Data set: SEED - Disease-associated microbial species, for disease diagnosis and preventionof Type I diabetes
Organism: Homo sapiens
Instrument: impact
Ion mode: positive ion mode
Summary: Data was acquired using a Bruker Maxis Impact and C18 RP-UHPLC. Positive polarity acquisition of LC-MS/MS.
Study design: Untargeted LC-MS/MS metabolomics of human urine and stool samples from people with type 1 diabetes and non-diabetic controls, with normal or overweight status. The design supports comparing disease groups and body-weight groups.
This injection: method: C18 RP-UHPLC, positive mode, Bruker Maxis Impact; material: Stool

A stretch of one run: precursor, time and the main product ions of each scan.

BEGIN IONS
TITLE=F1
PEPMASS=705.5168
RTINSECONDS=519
89.061 1
184.074 5
226.952 1
349.187 1
350.183 1
365.137 5
366.142 2
438.289 1
538.525 1
634.463 1
702.479 4
702.510 5
703.374 2
703.486 11
703.944 2
705.515 100
END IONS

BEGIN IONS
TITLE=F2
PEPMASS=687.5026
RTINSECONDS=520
125.098 2
195.004 3
349.185 17
350.187 4
640.434 2
640.931 2
655.454 2
668.569 2
684.463 7
685.387 3
685.492 34
685.960 3
687.505 100
END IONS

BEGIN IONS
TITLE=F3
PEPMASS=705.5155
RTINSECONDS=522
133.083 1
147.118 1
176.091 1
184.073 5
226.952 1
349.184 1
365.138 7
366.140 1
540.454 1
541.473 1
542.442 3
543.449 2
702.418 2
702.516 6
703.498 9
703.949 2
705.514 100
END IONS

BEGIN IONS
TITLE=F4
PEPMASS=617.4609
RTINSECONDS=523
287.951 2
289.940 1
291.940 2
292.923 1
311.941 1
315.157 1
317.173 7
318.177 2
331.953 2
333.953 1
351.961 3
393.973 5
395.968 1
413.977 3
415.976 3
455.990 6
457.986 1
475.997 7
477.991 11
539.919 1
540.008 21
541.004 1
558.019 9
614.421 3
614.464 3
615.437 12
615.895 3
617.463 100
END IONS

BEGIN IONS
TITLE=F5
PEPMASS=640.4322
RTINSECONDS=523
115.076 2
305.155 8
317.169 2
331.259 2
339.246 1
636.576 1
637.407 9
637.435 10
637.510 10
637.914 5
638.354 2
638.419 6
638.537 7
638.924 3
640.430 100
END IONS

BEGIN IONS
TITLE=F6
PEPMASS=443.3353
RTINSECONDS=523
240.918 5
245.146 4
259.035 6
315.090 4
389.176 5
441.246 5
441.322 9
443.338 100
END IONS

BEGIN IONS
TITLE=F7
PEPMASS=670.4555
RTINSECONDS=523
117.096 1
147.115 2
158.963 3
485.344 1
494.271 2
652.585 3
653.583 1
666.440 2
666.927 1
667.392 5
667.457 14
667.511 15
667.894 4
667.935 3
668.457 9
668.514 8
668.925 2
670.459 100
END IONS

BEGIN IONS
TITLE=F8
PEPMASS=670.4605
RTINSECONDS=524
175.136 1
387.235 1
495.501 1
652.567 1
667.453 6
667.514 10
667.878 1
667.953 2
668.462 4
668.503 3
668.888 1
668.947 1
670.460 100
END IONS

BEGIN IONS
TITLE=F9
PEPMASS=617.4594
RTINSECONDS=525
247.932 1
269.934 1
289.941 1
317.176 5
318.184 1
329.961 1
331.953 3
337.102 1
349.966 1
351.963 1
352.941 1
353.962 1
393.969 4
395.954 1
413.981 2
415.973 4
416.962 1
455.988 3
475.993 5
477.993 7
540.007 20
541.015 1
558.017 8
602.027 1
614.465 2
615.441 9
615.899 1
617.463 100
END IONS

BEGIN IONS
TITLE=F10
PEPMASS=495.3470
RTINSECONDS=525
90.975 5
158.966 15
226.949 9
360.856 7
382.833 6
453.337 17
477.335 7
492.353 5
492.462 6
493.331 18
493.454 5
495.345 100
END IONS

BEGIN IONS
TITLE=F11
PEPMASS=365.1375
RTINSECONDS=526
90.977 15
95.085 8
145.103 6
147.118 7
158.963 13
159.119 13
173.134 5
243.099 5
300.890 5
365.138 100
END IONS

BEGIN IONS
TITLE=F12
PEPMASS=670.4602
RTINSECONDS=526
117.091 1
387.231 1
447.296 1
485.336 1
667.387 1
667.462 3
667.509 3
667.961 1
668.410 1
668.448 1
668.517 2
668.879 1
668.959 1
670.459 100
END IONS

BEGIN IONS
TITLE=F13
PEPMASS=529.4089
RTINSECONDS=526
485.355 1
526.361 1
526.403 1
527.329 1
527.390 6
529.410 100
END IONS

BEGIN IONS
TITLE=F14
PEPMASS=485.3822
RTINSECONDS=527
483.312 2
483.365 3
485.384 100
END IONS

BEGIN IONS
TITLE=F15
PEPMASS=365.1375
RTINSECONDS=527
90.977 27
95.085 4
158.964 12
159.119 7
226.950 6
243.102 8
300.887 9
365.139 100
END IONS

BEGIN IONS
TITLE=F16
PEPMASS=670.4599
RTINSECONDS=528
117.092 1
407.204 1
447.303 1
563.381 1
667.393 1
667.451 2
667.516 2
667.951 1
668.401 1
668.458 1
668.518 1
670.461 100
END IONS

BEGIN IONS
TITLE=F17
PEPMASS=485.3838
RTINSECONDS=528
240.920 1
445.323 1
482.388 1
483.276 1
483.365 5
485.384 100
END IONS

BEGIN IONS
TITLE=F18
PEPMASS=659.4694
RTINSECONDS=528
117.090 14
175.134 7
186.126 5
233.175 7
305.157 26
306.166 3
313.202 9
331.203 4
389.250 10
429.285 6
447.296 19
448.299 6
487.323 7
505.332 7
506.326 5
563.385 10
621.420 6
655.944 4
656.441 10
656.468 12
657.495 100
657.927 4
659.471 34
END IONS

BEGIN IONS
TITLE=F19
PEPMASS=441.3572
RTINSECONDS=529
123.118 3
438.509 6
439.351 5
439.511 4
441.357 100
END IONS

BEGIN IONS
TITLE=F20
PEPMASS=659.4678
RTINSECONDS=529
99.084 4
115.075 3
117.090 12
157.103 4
157.121 3
175.133 12
233.177 6
305.158 19
313.198 4
330.243 3
331.206 7
371.240 3
380.332 4
389.252 12
390.260 4
447.296 10
448.301 3
505.335 9
529.376 4
545.385 3
561.372 5
563.384 8
564.383 5
621.417 8
626.426 4
656.434 11
657.495 100
659.475 35
END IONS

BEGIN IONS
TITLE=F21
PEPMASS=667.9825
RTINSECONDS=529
117.090 21
175.133 22
387.244 14
389.255 21
447.262 10
447.296 13
494.495 20
505.339 15
563.376 10
621.405 13
664.458 36
664.579 20
664.930 12
665.375 14
665.491 100
665.932 10
666.393 9
666.444 29
END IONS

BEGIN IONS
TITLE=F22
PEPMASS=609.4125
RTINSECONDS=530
115.088 4
195.101 4
261.133 13
551.283 7
594.456 4
600.410 4
600.908 5
606.407 8
606.446 11
606.882 4
607.351 42
607.442 18
607.890 5
609.412 100
END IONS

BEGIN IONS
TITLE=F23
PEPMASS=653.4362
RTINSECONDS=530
278.992 2
305.154 5
321.246 2
337.106 100
338.109 19
339.112 2
414.332 2
490.812 2
539.317 2
585.417 12
586.413 5
607.400 2
650.429 5
651.375 2
651.429 8
651.486 6
653.438 39
END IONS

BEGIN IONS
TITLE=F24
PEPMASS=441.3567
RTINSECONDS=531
179.066 2
437.336 2
438.346 20
438.509 4
439.356 15
439.510 4
441.357 100
END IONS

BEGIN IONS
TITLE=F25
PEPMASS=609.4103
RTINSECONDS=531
261.133 18
337.107 6
425.347 6
606.425 10
607.365 19
607.411 20
607.453 15
609.411 100
END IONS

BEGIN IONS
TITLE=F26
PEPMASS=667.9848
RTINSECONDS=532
115.078 9
143.106 14
175.135 11
313.204 13
331.218 14
389.257 11
447.287 14
459.322 37
460.333 13
479.339 9
494.495 16
505.334 11
664.462 31
664.606 28
665.499 100
666.429 31
END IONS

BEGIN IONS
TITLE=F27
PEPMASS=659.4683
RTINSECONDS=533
87.045 3
115.073 5
305.158 24
306.163 4
387.228 2
447.294 3
543.349 3
621.416 3
637.733 3
655.943 4
656.437 7
656.482 6
656.950 6
657.493 100
END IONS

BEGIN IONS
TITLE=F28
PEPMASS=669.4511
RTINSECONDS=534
115.074 2
143.107 1
365.140 1
371.237 1
387.240 1
425.344 1
459.325 6
460.326 2
494.492 2
619.405 1
633.417 2
652.568 1
665.479 1
666.437 2
666.491 4
666.747 2
666.927 1
667.083 3
667.451 10
667.503 8
667.906 1
669.453 100
END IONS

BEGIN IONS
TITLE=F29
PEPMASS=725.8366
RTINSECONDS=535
337.106 5
409.271 3
423.364 2
438.290 4
447.295 3
496.331 2
505.341 2
525.854 2
563.388 2
657.414 2
661.435 2
666.496 2
706.152 2
722.454 4
723.417 4
723.480 8
725.837 100
END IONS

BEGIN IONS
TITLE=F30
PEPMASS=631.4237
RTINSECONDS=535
217.036 4
226.952 14
318.177 5
628.446 14
629.325 5
629.417 49
629.461 66
629.884 5
631.423 100
END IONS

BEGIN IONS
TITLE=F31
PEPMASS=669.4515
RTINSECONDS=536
115.075 2
143.106 4
459.319 3
633.424 2
652.569 2
665.493 2
666.448 7
666.500 9
666.757 3
666.942 3
667.081 4
667.447 13
667.508 14
667.633 2
667.948 6
669.455 100
END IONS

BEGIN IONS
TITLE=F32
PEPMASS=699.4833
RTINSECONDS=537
158.964 1
175.133 1
184.074 1
195.005 2
226.952 2
261.110 1
349.185 5
401.233 3
416.321 1
430.331 3
431.332 1
447.297 1
459.328 2
524.509 2
525.505 1
528.481 1
634.442 1
678.545 1
678.586 5
679.587 3
696.201 1
696.457 5
696.596 3
696.959 4
697.470 11
697.594 1
697.966 5
699.481 100
END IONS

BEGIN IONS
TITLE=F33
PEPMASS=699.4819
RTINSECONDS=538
112.077 1
117.092 1
175.129 1
226.953 1
311.299 1
331.210 1
337.107 1
349.184 3
389.255 1
401.232 1
416.318 1
430.333 2
447.296 1
467.310 1
505.343 1
524.508 2
563.375 1
621.417 1
634.448 1
678.586 2
679.586 2
696.464 2
696.614 1
696.961 2
697.463 5
697.591 1
697.961 3
699.482 100
END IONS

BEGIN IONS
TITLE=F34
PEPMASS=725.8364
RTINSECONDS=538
133.084 2
337.115 2
380.254 2
387.243 2
389.249 2
409.268 3
413.286 2
447.296 2
467.310 3
467.815 2
505.343 2
706.169 2
706.483 3
706.819 3
722.497 3
722.979 2
723.400 3
723.499 12
725.836 100
END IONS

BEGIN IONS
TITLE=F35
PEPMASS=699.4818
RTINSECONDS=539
117.090 1
175.135 1
195.007 1
226.950 1
349.182 2
416.318 1
430.331 1
447.290 1
524.508 1
621.416 1
634.445 1
678.587 2
679.587 1
696.457 2
696.594 1
696.963 1
697.468 3
697.594 1
697.952 2
699.482 100
END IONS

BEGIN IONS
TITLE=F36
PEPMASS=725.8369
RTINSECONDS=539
175.132 2
313.200 2
331.212 2
380.247 2
409.266 3
409.768 1
438.291 4
438.786 2
447.295 2
496.341 3
525.848 2
563.372 2
706.481 2
707.491 1
722.425 1
722.496 2
722.584 1
722.615 2
723.388 2
723.491 7
723.635 2
723.971 2
725.838 100
END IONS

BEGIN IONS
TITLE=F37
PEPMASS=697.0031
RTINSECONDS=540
115.075 14
117.092 24
157.107 22
175.133 16
186.124 21
313.199 18
331.209 14
349.185 29
389.250 30
390.255 12
401.227 15
416.310 13
430.334 21
445.279 12
447.296 19
448.299 13
505.341 25
524.509 26
525.507 16
563.384 18
621.413 18
678.588 66
679.436 12
679.594 37
693.460 100
694.466 79
694.560 12
695.474 75
END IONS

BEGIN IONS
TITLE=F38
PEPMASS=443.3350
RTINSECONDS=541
187.147 3
441.328 5
441.375 23
443.336 100
END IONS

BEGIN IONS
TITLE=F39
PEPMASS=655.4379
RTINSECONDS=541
305.156 13
337.107 25
338.109 33
339.116 10
450.263 4
619.421 4
632.428 4
632.931 6
633.446 5
652.441 33
652.535 4
652.933 15
653.331 4
653.391 11
653.441 56
655.437 100
END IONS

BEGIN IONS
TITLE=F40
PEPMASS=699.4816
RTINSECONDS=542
117.092 1
175.134 1
186.124 1
226.953 1
349.183 1
389.253 1
430.336 1
447.296 1
524.504 1
678.583 1
679.585 1
696.464 1
696.590 1
696.963 1
697.463 2
697.601 1
697.964 1
699.482 100
END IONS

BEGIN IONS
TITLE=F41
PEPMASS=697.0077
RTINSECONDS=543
117.091 17
157.104 15
175.131 15
226.950 10
255.163 10
349.183 10
371.248 12
380.247 11
389.259 25
401.229 9
416.317 14
430.334 18
447.296 29
505.344 22
524.505 35
548.342 14
563.376 21
621.418 16
678.583 54
679.585 23
693.463 100
694.464 76
694.612 9
695.459 47
END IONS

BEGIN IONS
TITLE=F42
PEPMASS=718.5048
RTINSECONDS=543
99.081 17
175.132 12
226.950 15
371.243 14
380.251 30
380.753 14
389.250 12
409.271 23
409.774 18
438.290 45
447.296 27
467.312 26
490.813 13
496.328 12
496.832 22
505.336 14
525.352 23
546.487 14
554.879 15
563.377 18
583.394 15
621.424 17
697.600 32
715.445 41
715.534 100
716.424 20
716.479 33
716.535 58
END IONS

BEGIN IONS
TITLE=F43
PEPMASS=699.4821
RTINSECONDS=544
117.091 1
158.963 1
195.005 1
226.952 1
349.183 2
389.252 1
401.232 1
416.317 1
430.336 1
447.299 1
448.293 1
505.330 1
524.497 1
678.582 2
679.587 1
696.459 2
696.597 1
696.958 2
697.464 3
697.519 1
697.599 1
697.965 2
699.481 100
END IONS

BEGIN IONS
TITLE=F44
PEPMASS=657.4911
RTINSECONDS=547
305.159 17
653.940 10
654.446 12
654.527 3
654.929 4
655.390 3
655.474 20
655.944 5
657.494 100
END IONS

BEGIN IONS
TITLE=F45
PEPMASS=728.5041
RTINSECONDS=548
599.436 2
600.425 1
698.967 1
724.971 7
725.163 2
725.386 2
725.502 92
725.649 2
725.711 3
725.837 100
725.971 3
726.170 70
726.316 1
726.507 36
726.840 13
728.503 36
END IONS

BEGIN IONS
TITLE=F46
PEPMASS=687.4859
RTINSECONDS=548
115.076 8
447.290 6
661.455 9
684.388 7
684.462 100
684.957 84
685.372 7
685.458 58
685.961 22
END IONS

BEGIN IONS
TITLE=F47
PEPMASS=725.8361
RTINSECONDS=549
157.121 1
313.205 1
322.207 1
342.220 1
351.228 1
380.246 1
409.267 3
409.763 1
438.292 3
447.302 1
467.316 2
496.328 1
496.831 1
563.376 1
593.332 1
599.427 3
621.341 1
621.431 1
679.463 2
722.504 1
723.395 2
723.500 3
725.837 100
END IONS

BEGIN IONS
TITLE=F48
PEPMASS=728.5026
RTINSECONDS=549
599.434 2
724.464 1
724.827 1
724.921 1
724.973 5
725.174 2
725.503 92
725.655 2
725.719 2
725.837 100
725.948 2
725.984 2
726.045 1
726.171 75
726.506 37
726.770 1
726.840 14
728.504 69
END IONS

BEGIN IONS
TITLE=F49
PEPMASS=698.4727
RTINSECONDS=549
117.088 3
133.088 2
158.964 3
195.005 3
197.150 2
226.949 5
337.104 4
349.190 2
399.215 2
401.232 3
416.330 2
430.334 2
431.342 2
524.510 4
678.585 14
679.596 8
695.485 8
695.547 5
696.451 8
696.594 9
696.964 10
698.476 100
END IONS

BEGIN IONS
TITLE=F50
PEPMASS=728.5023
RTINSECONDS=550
599.432 2
600.435 1
724.976 4
725.169 1
725.323 1
725.502 64
725.652 1
725.715 1
725.838 74
725.974 1
726.029 1
726.070 2
726.172 51
726.397 1
726.506 25
726.841 11
726.980 1
728.504 100
END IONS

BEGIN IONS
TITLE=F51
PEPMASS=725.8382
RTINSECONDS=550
117.090 2
175.132 1
186.125 1
313.199 1
389.251 3
409.270 3
438.289 2
438.791 1
447.294 2
467.310 3
496.328 2
505.338 2
525.847 1
563.379 1
593.338 1
599.433 2
621.428 2
679.467 2
722.478 1
723.396 4
723.503 3
725.837 100
END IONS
